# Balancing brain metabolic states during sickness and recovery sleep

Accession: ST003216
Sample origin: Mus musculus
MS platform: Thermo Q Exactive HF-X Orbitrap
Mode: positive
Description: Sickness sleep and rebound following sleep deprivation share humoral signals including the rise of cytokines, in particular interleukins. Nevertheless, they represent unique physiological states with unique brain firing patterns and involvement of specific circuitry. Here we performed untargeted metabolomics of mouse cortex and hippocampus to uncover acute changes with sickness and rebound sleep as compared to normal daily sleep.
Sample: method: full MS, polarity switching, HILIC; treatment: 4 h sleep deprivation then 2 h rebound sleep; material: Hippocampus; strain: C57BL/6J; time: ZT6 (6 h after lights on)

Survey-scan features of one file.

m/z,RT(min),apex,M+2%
621.1921,11.02,1.1e6,-
176.2886,11.02,5.2e5,-
146.9803,11.02,5.0e5,-
621.9442,11.02,4.0e5,-
240.1421,11.02,3.7e5,-
176.9674,11.04,6.0e6,-
109.0760,11.04,1.1e6,-
710.2196,11.04,1.1e6,-
621.3176,11.04,9.9e5,-
213.0942,11.04,4.4e5,-
144.1018,11.04,4.0e5,-
194.0093,11.04,3.7e5,-
126.1025,11.06,3.7e6,-
710.5061,11.06,6.4e5,-
212.0887,11.06,4.7e5,-
260.1966,11.07,3.6e6,-
263.0870,11.07,1.3e6,-
710.3635,11.07,6.5e5,-
245.0767,11.07,4.9e5,-
659.9003,11.07,4.5e5,-
171.1491,11.07,3.6e5,-
714.8908,11.09,5.5e5,-
621.0668,11.09,4.5e5,-
176.9994,11.09,3.4e5,-
98.9841,11.11,4.2e6,-
659.6692,11.11,4.5e5,-
151.1117,11.11,3.5e5,-
193.9768,11.13,1.2e6,-
659.8234,11.13,1.0e6,-
249.0715,11.13,6.8e5,-
544.4565,11.13,3.6e5,-
714.9756,11.13,3.4e5,-
612.5512,11.15,5.2e5,-
95.9966,11.17,7.8e5,-
212.0890,11.17,5.0e5,-
165.0880,11.17,4.9e5,-
714.6411,11.19,8.5e5,-
176.9292,11.19,3.7e5,-
188.1155,11.20,1.6e6,-
205.1545,11.20,1.5e6,-
327.2525,11.20,3.4e5,-
89.0596,11.20,3.1e5,-
375.2235,11.20,3.0e5,-
828.5881,11.20,3.0e5,-
259.0212,11.22,3.2e5,-
104.1154,11.24,1.5e6,-
105.1039,11.24,5.7e5,-
714.5580,11.24,5.7e5,-
779.5172,11.24,3.5e5,-
104.0707,11.26,4.9e6,-
104.0979,11.26,1.4e6,-
193.9935,11.26,1.4e6,-
194.0065,11.26,3.0e5,-
198.0972,11.26,2.9e5,-
212.1211,11.28,3.1e5,-
104.1083,11.30,5.0e6,9
98.9842,11.30,2.9e6,-
104.1156,11.30,2.4e6,-
176.9505,11.30,1.4e6,-
104.1103,11.30,7.2e5,-
714.7251,11.30,6.1e5,-
444.0310,11.32,2.1e6,-
619.9950,11.32,5.1e5,-
212.1010,11.32,4.8e5,-
354.9140,11.32,3.4e5,-
176.9675,11.34,2.9e6,-
176.2887,11.34,3.2e5,-
212.0983,11.35,1.1e6,-
779.4263,11.35,3.3e5,-
212.1029,11.35,3.2e5,-
176.9531,11.39,1.7e6,-
195.9770,11.41,5.9e5,-
259.9662,11.41,5.1e5,-
111.0076,11.43,3.3e5,-
129.0182,11.45,9.7e5,-
139.0025,11.45,6.6e5,-
147.0287,11.45,5.1e5,-
779.6075,11.45,3.3e5,-
355.2838,11.45,3.2e5,-
193.0342,11.47,4.3e5,-
122.0712,11.47,3.5e5,-
135.1015,11.48,2.7e6,-
193.9927,11.48,7.7e5,-
265.1115,11.48,6.8e5,-
659.8230,11.48,4.3e5,-
714.8100,11.48,3.9e5,-
243.0263,11.48,3.2e5,-
659.6690,11.50,4.4e5,-
225.0158,11.50,3.1e5,-
127.0389,11.52,4.7e5,-
692.9304,11.54,8.9e5,-
193.9936,11.54,8.3e5,-
406.1451,11.54,4.2e5,-
414.8619,11.54,4.1e5,-
516.9667,11.56,2.6e6,-
136.0618,11.56,2.4e6,-
207.0052,11.56,4.6e5,-
614.7719,11.56,4.5e5,-
868.8943,11.56,4.2e5,-
714.4731,11.56,3.3e5,-
194.0844,11.58,4.0e6,-
132.1019,11.58,2.5e6,-
74.0964,11.58,6.5e5,-
498.9561,11.58,3.3e5,-
176.9902,11.60,1.6e6,-
224.0763,11.60,4.1e5,-
212.1201,11.60,3.9e5,-
120.0655,11.60,3.0e5,-
333.9401,11.61,6.2e5,-
316.9138,11.61,5.7e5,-
352.9887,11.61,4.4e5,-
492.8775,11.61,3.6e5,-
105.0739,11.61,3.5e5,-
306.0749,11.63,5.1e5,-
175.1442,11.65,1.6e6,-
199.9872,11.67,3.5e6,-
212.0901,11.67,5.0e5,-
194.0844,11.69,4.0e6,-
176.9526,11.69,1.4e6,-
193.9755,11.69,5.5e5,-
352.8810,11.69,3.7e5,-
176.9912,11.71,1.0e6,-
353.0025,11.71,4.4e5,-
464.0809,11.73,4.0e6,-
178.1335,11.73,4.6e5,-
424.1015,11.73,4.1e5,-
176.9837,11.73,3.4e5,-
334.9240,11.75,4.3e5,-
176.9898,11.76,1.4e6,-
176.9769,11.76,9.7e5,-
194.0197,11.76,5.4e5,-
352.9508,11.76,4.3e5,-
104.0706,11.78,6.2e6,-
212.0892,11.80,4.7e5,-
434.8803,11.80,4.0e5,-
194.0049,11.80,3.6e5,-
128.1069,11.82,2.7e6,-
203.1501,11.82,2.4e6,-
176.9514,11.82,1.3e6,-
152.0706,11.82,7.5e5,-
275.9430,11.82,6.0e5,-
122.0811,11.84,2.8e6,-
258.9166,11.86,3.7e5,-
456.8495,11.86,3.6e5,-
130.0498,11.88,3.3e6,-
203.1501,11.88,3.2e6,-
176.9524,11.88,1.3e6,-
321.9123,11.88,9.0e5,-
176.9667,11.89,1.2e6,-
176.9537,11.91,1.0e6,-
199.9871,11.93,3.4e6,-
98.9841,11.93,2.1e6,-
176.9901,11.93,1.5e6,-
194.0190,11.93,5.6e5,-
176.9839,11.93,4.6e5,-
176.9667,11.95,1.4e6,-
406.1450,11.95,5.7e5,-
95.9966,11.95,4.6e5,-
352.9881,11.95,3.9e5,-
523.9973,11.97,3.1e5,-
124.0869,11.99,2.3e6,-
176.9512,11.99,1.2e6,-
397.9201,11.99,5.0e5,-
194.0844,12.01,4.0e6,-
132.1018,12.01,2.3e6,-
341.0029,12.01,2.1e6,-
98.9841,12.01,2.1e6,-
516.9667,12.01,7.5e5,-
190.0498,12.01,5.3e5,-
358.0293,12.01,4.1e5,-
76.0756,12.01,3.0e5,-
193.9755,12.03,5.6e5,-
692.9301,12.03,4.5e5,-
352.8809,12.03,4.5e5,-
158.9606,12.04,5.7e6,-
176.9525,12.04,1.5e6,-
176.9764,12.06,1.1e6,-
238.0238,12.06,5.7e5,-
130.0498,12.08,3.4e6,-
176.9910,12.08,1.2e6,-
119.0855,12.08,2.9e5,-
194.0196,12.12,4.7e5,-
176.9897,12.14,1.2e6,-
164.1280,12.14,3.5e5,-
212.1198,12.14,3.4e5,-
352.9884,12.16,3.6e5,-
352.9475,12.18,4.7e5,-
127.0753,12.19,3.7e5,-
352.9220,12.21,6.3e5,-
190.1631,12.23,3.3e6,-
176.9520,12.23,1.3e6,-
95.9965,12.23,4.3e5,-
352.8816,12.23,4.2e5,-
114.0662,12.25,4.2e6,-
130.0499,12.25,4.0e6,-
124.0968,12.25,2.4e6,-
130.0863,12.25,1.2e6,-
176.9675,12.25,1.1e6,-
193.9934,12.25,5.5e5,-
193.9758,12.25,5.2e5,-
84.0808,12.25,4.7e5,-
212.0699,12.25,4.0e5,-
100.1120,12.25,3.9e5,-
136.0618,12.27,2.4e6,-
124.0869,12.27,2.3e6,-
212.0890,12.29,4.6e5,-
95.9965,12.32,3.1e5,-
86.0600,12.36,2.3e6,-
103.0865,12.36,9.6e5,-
176.9907,12.40,1.2e6,-
176.9768,12.42,8.5e5,-
176.9637,12.42,4.2e5,-
212.1201,12.42,4.1e5,-
194.0844,12.44,4.2e6,-
132.1019,12.44,2.9e6,-
401.8786,12.44,4.7e5,-
352.9888,12.44,3.9e5,-
104.0705,12.46,5.7e6,-
176.9757,12.46,1.2e6,-
212.1010,12.46,4.9e5,-
352.9477,12.46,4.8e5,-
86.0600,12.47,1.7e6,-
176.9901,12.47,1.2e6,-
122.0811,12.49,2.8e6,-
136.0618,12.49,2.7e6,-
98.9841,12.49,1.9e6,-
124.0968,12.49,1.8e6,-
135.1015,12.51,2.4e6,-
212.0898,12.51,4.8e5,-
176.9771,12.53,6.2e5,-
176.9901,12.55,1.1e6,-
191.1389,12.55,9.8e5,9
130.0498,12.57,3.0e6,-
176.9511,12.57,7.7e5,-
95.9966,12.57,3.1e5,-
135.1015,12.66,2.4e6,-
130.0499,12.68,3.1e6,-
322.0765,12.70,6.5e6,2
198.9531,12.70,2.7e6,-
98.9841,12.70,1.7e6,-
116.0705,12.70,8.3e5,-
304.0660,12.70,5.0e5,-
194.0446,12.70,3.5e5,-
133.0971,12.72,1.0e6,-
536.8843,12.72,6.4e5,-
104.0705,12.74,5.4e6,-
122.0811,12.75,3.0e6,-
352.9232,12.75,5.8e5,-
114.0662,12.77,3.9e6,-
161.1284,12.79,6.3e6,-
144.1019,12.81,1.9e6,-
213.0946,12.81,3.3e5,-
98.9841,12.85,1.7e6,-
72.0807,12.85,6.1e5,-
84.0807,12.85,3.2e5,-
135.1015,12.87,2.5e6,-
144.1019,12.87,2.4e6,-
137.0709,12.87,1.7e6,-
123.5942,12.87,8.1e5,-
513.0559,12.87,3.4e5,-
194.0029,12.89,4.0e5,-
122.0811,12.90,2.8e6,-
352.9479,12.94,4.6e5,-
194.0844,12.96,4.1e6,-
114.0662,12.96,3.8e6,-
98.9841,12.96,1.6e6,-
176.9910,12.96,8.9e5,-
212.0892,12.96,4.8e5,-
255.0971,12.96,4.2e5,-
130.0498,12.98,3.0e6,-
193.9761,13.02,3.4e5,-
137.0709,13.04,6.3e6,-
176.9522,13.04,9.5e5,-
212.0702,13.04,3.5e5,-
352.8816,13.04,3.4e5,-
122.0811,13.05,2.7e6,-
176.9671,13.07,1.1e6,-
728.8065,13.07,8.8e5,-
276.1955,13.07,6.1e5,-
193.9933,13.07,4.1e5,-
104.0705,13.09,5.2e6,-
336.9145,13.11,4.0e5,-
98.9841,13.13,1.5e6,-
193.9926,13.13,3.8e5,-
176.9895,13.15,8.7e5,-
254.9482,13.15,4.3e5,-
212.0902,13.15,3.9e5,-
176.9902,13.20,9.6e5,-
194.0193,13.20,3.7e5,-
212.1195,13.20,3.7e5,-
352.9882,13.20,3.5e5,-
114.0662,13.22,3.9e6,-
135.1015,13.22,2.4e6,-
232.1654,13.22,3.6e5,-
128.1069,13.24,2.0e6,-
104.0705,13.28,5.8e6,-
147.0763,13.28,4.7e6,-
130.0499,13.28,4.6e6,-
148.0603,13.28,3.4e6,-
258.1098,13.28,1.2e6,-
176.9910,13.28,8.3e5,-
133.0800,13.28,6.0e5,-
352.8816,13.30,3.4e5,-
122.0811,13.32,2.6e6,-
176.9523,13.32,9.3e5,-
176.9881,13.32,3.1e5,-
135.1015,13.33,2.2e6,-
147.1127,13.33,7.7e5,-
176.9783,13.33,3.6e5,-
212.0700,13.35,3.8e5,-
193.9761,13.35,3.6e5,-
114.0662,13.37,3.7e6,-
130.0862,13.37,1.6e6,-
104.0705,13.43,6.5e6,-
148.0604,13.43,2.7e6,-
176.9900,13.43,8.4e5,-
258.1098,13.43,6.4e5,-
212.1009,13.43,4.4e5,-
122.0811,13.47,3.0e6,-
128.1069,13.47,2.1e6,-
212.1196,13.47,4.1e5,-
252.1628,13.47,3.2e5,-
499.0401,13.48,2.8e6,-
84.0807,13.48,2.2e6,-
124.0869,13.48,1.9e6,-
675.0037,13.48,1.1e6,-
323.0763,13.48,7.6e5,-
850.9674,13.48,6.1e5,-
213.0946,13.48,3.3e5,-
130.0862,13.50,4.9e6,-
155.1269,13.50,4.1e6,-
90.0946,13.50,5.9e5,-
137.1034,13.52,1.3e6,-
176.9522,13.52,8.9e5,-
148.1161,13.52,8.3e5,-
193.9759,13.52,3.4e5,-
352.9448,13.52,3.3e5,-
352.8810,13.52,3.0e5,-
507.0544,13.54,6.8e5,-
122.0811,13.58,2.9e6,-
130.0499,13.60,2.8e6,-
98.9841,13.60,1.3e6,-
176.9901,13.62,8.4e5,-
176.9770,13.62,4.7e5,-
193.9927,13.62,3.6e5,-
352.9893,13.62,3.1e5,-
352.9224,13.63,4.3e5,-
193.9935,13.63,3.1e5,-
104.0705,13.65,5.6e6,-
136.0617,13.65,2.4e6,-
114.0662,13.67,4.0e6,-
132.1018,13.67,2.6e6,-
128.1069,13.67,2.0e6,-
98.9841,13.67,1.5e6,-
130.5895,13.67,4.5e5,-
160.0756,13.71,2.2e6,-
274.9589,13.71,1.3e6,-
944.7610,13.71,4.1e5,-
609.8599,13.71,3.6e5,-
592.8334,13.73,2.7e6,-
433.8961,13.73,2.3e6,-
768.7971,13.73,1.0e6,-
260.1713,13.73,3.8e5,-
212.0899,13.73,3.3e5,-
417.8648,13.75,1.2e6,-
593.8282,13.75,3.3e5,-
176.9521,13.77,8.8e5,-
434.8913,13.77,4.1e5,-
212.0699,13.77,3.7e5,-
193.9759,13.77,3.2e5,-
160.0756,13.78,2.5e6,-
212.0984,13.78,8.6e5,-
194.0008,13.78,7.1e5,-
124.0869,13.82,1.7e6,-
354.9251,13.84,1.3e6,-
689.8261,13.84,7.5e5,-
513.8624,13.86,3.0e6,-
848.7630,13.86,9.1e5,-
672.7996,13.86,6.4e5,-
98.9841,13.90,1.1e6,-
176.9664,13.90,7.1e5,-
91.0542,13.91,8.3e5,-
176.9900,13.91,7.9e5,-
212.1195,13.91,3.9e5,-
158.0923,13.91,3.5e5,-
135.1015,13.93,2.8e6,-
177.1020,13.93,7.9e5,-
176.1161,13.93,5.8e5,-
130.0974,13.93,4.1e5,-
116.0705,13.95,6.1e5,-
184.1302,13.95,3.7e5,-
194.0192,13.95,3.3e5,-
184.1238,13.97,9.7e5,-
147.0763,14.03,3.3e6,-
122.0811,14.03,2.6e6,-
148.0604,14.03,2.4e6,-
176.9524,14.03,8.0e5,-
212.0701,14.03,3.6e5,-
193.9760,14.03,3.0e5,-
217.9977,14.05,6.4e6,-
